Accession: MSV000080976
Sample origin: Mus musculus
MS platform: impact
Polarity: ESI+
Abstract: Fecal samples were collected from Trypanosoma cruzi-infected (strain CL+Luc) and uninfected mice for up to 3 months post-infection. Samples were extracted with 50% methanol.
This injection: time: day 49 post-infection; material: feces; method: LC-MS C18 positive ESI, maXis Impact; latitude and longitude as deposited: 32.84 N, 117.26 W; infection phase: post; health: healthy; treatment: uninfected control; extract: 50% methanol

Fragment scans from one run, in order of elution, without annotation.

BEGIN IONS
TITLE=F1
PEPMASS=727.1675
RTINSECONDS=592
87.049 62
89.063 40
99.086 41
115.079 53
117.095 100
133.090 75
157.126 63
175.136 77
177.114 38
233.176 65
410.257 37
417.262 38
446.291 37
651.425 35
672.777 76
673.107 81
673.446 54
678.128 48
724.136 47
724.462 49
724.810 35
725.478 42
END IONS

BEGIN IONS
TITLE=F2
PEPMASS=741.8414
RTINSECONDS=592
87.049 38
89.064 21
99.084 53
108.090 24
115.079 48
117.094 100
133.090 35
157.125 38
175.137 59
177.118 30
233.178 47
447.294 26
505.333 21
563.374 21
679.454 23
687.456 42
687.786 35
688.115 26
726.822 28
727.148 29
737.504 21
739.481 25
END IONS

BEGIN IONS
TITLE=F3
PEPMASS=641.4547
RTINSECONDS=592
87.048 30
115.079 35
117.095 90
133.089 34
175.136 74
233.177 40
381.239 29
389.252 61
391.230 37
409.269 36
410.263 48
410.758 29
439.278 45
447.292 52
449.274 29
468.301 48
505.336 44
638.670 32
638.752 100
639.087 92
639.421 68
639.754 31
END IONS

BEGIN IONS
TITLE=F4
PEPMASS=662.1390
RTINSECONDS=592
99.085 6
115.080 5
117.095 19
151.089 5
175.136 10
233.177 8
313.201 6
331.208 6
371.240 5
389.254 11
403.252 9
447.295 14
490.313 6
505.332 12
519.334 5
563.376 11
621.418 10
658.435 34
658.771 100
659.106 70
659.440 28
659.776 14
END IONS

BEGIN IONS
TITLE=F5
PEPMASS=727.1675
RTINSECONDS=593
87.048 90
89.064 55
99.085 82
108.090 53
115.079 54
117.095 100
133.090 69
157.126 73
175.136 88
177.115 65
419.260 37
424.260 35
447.291 46
475.308 43
512.330 36
672.773 72
673.110 75
673.446 56
712.147 35
712.477 47
723.476 43
725.472 39
END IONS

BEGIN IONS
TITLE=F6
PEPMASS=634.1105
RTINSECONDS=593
87.048 14
108.090 27
115.080 16
117.095 47
157.126 23
175.136 28
186.129 12
233.178 16
331.211 12
389.253 30
391.232 21
447.294 32
449.272 14
505.333 31
507.314 14
563.383 17
621.416 18
631.414 72
631.664 100
631.915 67
632.166 37
632.417 27
END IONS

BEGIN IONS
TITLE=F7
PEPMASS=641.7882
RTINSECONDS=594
117.095 77
157.126 45
175.136 80
351.226 51
380.247 59
381.236 38
389.252 93
391.232 39
409.270 59
410.260 93
438.289 43
439.281 71
447.294 100
449.276 45
468.301 56
497.323 50
505.337 75
526.340 43
563.376 40
638.751 53
639.088 68
639.424 57
END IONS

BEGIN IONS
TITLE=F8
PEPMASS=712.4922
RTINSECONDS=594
87.049 45
89.064 42
99.085 67
117.095 100
133.089 62
157.125 64
175.137 88
177.116 39
233.176 31
389.252 32
447.290 34
453.289 34
461.295 46
497.322 39
535.342 33
563.370 33
658.098 42
658.435 57
659.110 35
709.463 60
710.120 32
710.482 61
END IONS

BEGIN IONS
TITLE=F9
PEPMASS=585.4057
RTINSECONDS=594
87.048 48
117.096 92
133.092 29
175.138 34
177.118 31
233.175 36
313.198 34
331.214 27
371.248 45
375.245 35
389.253 100
447.294 97
505.335 66
563.377 65
583.415 31
583.884 37
END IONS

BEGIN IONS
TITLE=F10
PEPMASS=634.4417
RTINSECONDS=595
87.048 27
99.084 21
108.090 38
115.080 22
117.095 52
157.124 19
175.136 37
233.179 17
313.201 16
331.212 17
371.242 16
389.253 40
391.233 21
447.294 53
449.273 19
505.335 36
563.378 30
621.421 29
631.413 71
631.663 100
631.914 58
632.165 33
END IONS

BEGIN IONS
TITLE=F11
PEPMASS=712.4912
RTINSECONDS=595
87.050 76
99.085 81
108.091 46
115.080 64
117.095 98
133.089 72
157.126 71
175.136 100
177.115 65
233.177 58
389.250 44
447.290 53
461.293 43
505.340 50
563.370 45
658.098 66
658.436 74
695.454 45
696.460 47
709.469 57
710.478 40
710.985 57
END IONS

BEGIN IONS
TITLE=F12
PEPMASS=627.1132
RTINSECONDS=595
99.085 45
117.095 100
133.090 36
175.137 71
347.203 39
351.226 37
371.243 41
380.248 41
388.248 49
389.252 89
405.247 52
409.269 54
417.267 53
438.292 47
446.289 60
447.294 98
475.310 55
504.324 39
505.334 60
624.074 43
624.410 51
624.747 52
END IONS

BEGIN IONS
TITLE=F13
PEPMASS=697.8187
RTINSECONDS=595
87.049 23
99.085 22
108.091 16
115.080 30
117.095 37
133.090 20
157.126 22
175.135 38
389.254 17
405.247 17
417.263 16
447.293 17
449.276 18
637.412 17
648.766 18
678.457 18
679.457 19
681.443 17
695.466 38
695.724 21
695.973 68
696.219 100
END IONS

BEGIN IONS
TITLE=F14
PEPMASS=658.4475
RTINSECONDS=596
99.085 31
117.095 100
175.136 70
186.128 39
233.176 36
313.199 35
380.245 30
389.248 76
403.249 36
409.273 32
432.272 61
447.295 97
461.288 43
490.314 47
505.333 43
519.332 44
563.375 50
621.420 51
634.094 100
634.425 98
634.761 52
656.928 47
END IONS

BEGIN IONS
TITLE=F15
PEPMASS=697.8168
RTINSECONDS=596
89.062 22
99.085 28
108.090 26
115.080 33
117.094 61
133.090 26
157.125 31
175.137 36
177.120 21
233.178 22
389.251 29
419.263 25
439.281 19
447.292 20
477.300 22
505.337 19
639.399 18
679.453 18
695.464 24
695.726 19
695.967 65
696.219 100
END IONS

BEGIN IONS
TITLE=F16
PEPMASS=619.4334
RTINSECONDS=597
87.048 33
99.085 46
108.090 73
115.079 44
117.095 77
137.111 32
157.125 59
166.131 30
175.135 82
186.127 32
233.178 48
291.220 27
347.207 46
389.253 91
405.245 62
447.296 100
463.287 35
477.301 28
505.336 59
535.343 31
540.003 50
563.382 45
END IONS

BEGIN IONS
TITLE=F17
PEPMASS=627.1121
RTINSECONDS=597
99.084 47
117.094 71
133.089 47
157.125 44
175.135 51
313.199 41
347.204 43
351.228 42
380.247 45
388.244 80
389.250 94
405.247 53
409.271 69
417.265 56
438.289 42
446.287 66
447.295 100
463.288 46
467.310 45
475.309 77
504.329 60
505.336 54
END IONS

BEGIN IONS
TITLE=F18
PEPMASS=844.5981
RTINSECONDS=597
117.094 15
157.108 10
175.136 10
186.127 13
389.252 21
447.294 19
505.335 21
563.376 20
621.418 18
679.462 18
680.463 10
737.501 18
790.193 59
790.526 78
790.863 52
791.193 30
795.545 13
841.584 52
841.918 86
842.249 100
842.583 84
842.914 48
END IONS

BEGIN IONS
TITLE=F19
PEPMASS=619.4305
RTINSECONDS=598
87.049 39
99.084 44
108.090 68
115.080 58
117.095 100
157.126 74
175.136 84
233.178 44
313.202 36
331.212 36
347.206 41
389.253 60
405.246 41
419.263 32
424.277 37
447.294 74
448.298 33
482.314 33
505.335 81
540.009 47
563.382 39
593.393 31
END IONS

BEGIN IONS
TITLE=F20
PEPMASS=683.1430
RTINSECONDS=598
87.049 45
99.085 34
108.089 49
115.079 47
117.094 100
133.089 46
157.126 63
175.136 93
233.180 28
255.157 27
361.220 28
389.246 38
419.262 29
447.295 39
453.295 28
477.308 36
505.332 37
521.330 27
621.416 27
679.448 79
679.698 67
680.453 29
END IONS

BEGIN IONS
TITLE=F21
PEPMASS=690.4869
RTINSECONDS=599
99.084 42
117.095 96
157.125 44
175.135 69
177.116 50
233.177 42
389.252 75
396.243 40
425.265 65
438.292 44
447.294 92
454.285 48
483.308 52
505.337 55
512.326 64
634.096 67
634.427 66
634.765 46
687.451 100
687.785 90
688.118 99
688.457 80
END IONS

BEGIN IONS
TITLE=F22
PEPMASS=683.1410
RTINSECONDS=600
87.049 47
89.064 38
99.085 57
108.091 45
117.095 100
133.090 40
157.127 59
175.136 82
186.130 33
233.179 38
319.177 30
389.254 48
421.239 32
447.294 73
505.337 38
537.326 33
563.373 38
621.422 36
679.457 52
679.706 36
680.456 38
681.448 35
END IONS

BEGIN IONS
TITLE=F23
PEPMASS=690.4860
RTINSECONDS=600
117.095 100
133.091 46
175.137 78
233.178 42
305.157 47
363.201 45
380.248 53
389.253 85
396.245 43
409.270 44
425.267 53
447.298 74
454.287 57
483.306 56
505.336 65
512.326 45
541.352 54
634.094 49
634.430 49
668.452 64
687.455 46
687.790 64
END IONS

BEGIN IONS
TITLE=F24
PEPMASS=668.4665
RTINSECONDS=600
81.037 32
87.049 53
99.086 33
108.090 42
115.079 53
117.095 100
133.089 42
137.112 35
157.126 37
175.137 94
233.177 35
313.202 32
377.216 33
389.256 40
419.262 40
424.278 33
435.254 38
447.296 56
505.338 35
593.384 30
651.429 36
665.432 36
END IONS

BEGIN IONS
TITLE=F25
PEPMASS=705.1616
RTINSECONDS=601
117.096 42
175.138 22
349.185 23
360.217 24
389.247 42
418.256 33
447.286 43
467.305 19
476.299 26
505.332 56
534.338 20
563.376 27
621.415 26
679.462 26
682.795 86
683.129 100
683.465 75
683.797 37
702.129 40
702.461 31
702.789 26
703.127 23
END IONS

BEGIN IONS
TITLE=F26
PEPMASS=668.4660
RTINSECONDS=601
87.049 84
99.085 58
108.089 58
115.079 67
117.095 100
133.089 75
137.112 42
157.124 76
175.137 89
233.178 68
313.197 35
389.254 83
419.262 34
433.282 40
435.255 39
447.297 65
493.299 43
505.337 64
549.359 37
563.381 63
621.422 45
665.442 56
END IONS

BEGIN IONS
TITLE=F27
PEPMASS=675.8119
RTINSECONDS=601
117.095 40
133.089 21
151.090 20
157.126 20
175.137 26
233.177 19
374.229 21
380.248 23
389.252 23
403.252 24
432.273 26
447.298 30
461.294 22
490.316 28
505.337 20
519.336 23
672.776 26
673.112 26
673.449 37
673.781 19
673.956 68
674.208 100
END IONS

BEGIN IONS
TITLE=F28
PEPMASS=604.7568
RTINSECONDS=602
87.049 47
99.086 90
108.090 100
115.079 46
117.095 97
157.107 29
157.127 72
175.136 91
233.176 37
361.223 31
375.243 29
389.253 60
419.262 54
431.280 37
433.274 38
447.295 91
505.333 76
563.378 53
END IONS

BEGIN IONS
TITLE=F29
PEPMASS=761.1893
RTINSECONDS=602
117.094 74
175.136 67
233.177 52
380.247 55
389.252 57
409.271 100
409.769 53
438.287 87
438.790 67
447.292 68
467.309 94
467.812 67
468.313 49
496.333 98
496.833 63
505.333 62
525.352 65
525.854 70
554.373 65
621.419 52
679.461 52
707.134 53
END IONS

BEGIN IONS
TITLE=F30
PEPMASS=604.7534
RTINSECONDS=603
81.036 40
99.084 72
108.088 42
117.095 75
175.136 64
233.178 34
331.211 43
371.244 36
389.252 94
402.261 43
433.277 51
447.293 93
491.322 48
505.339 100
563.376 45
END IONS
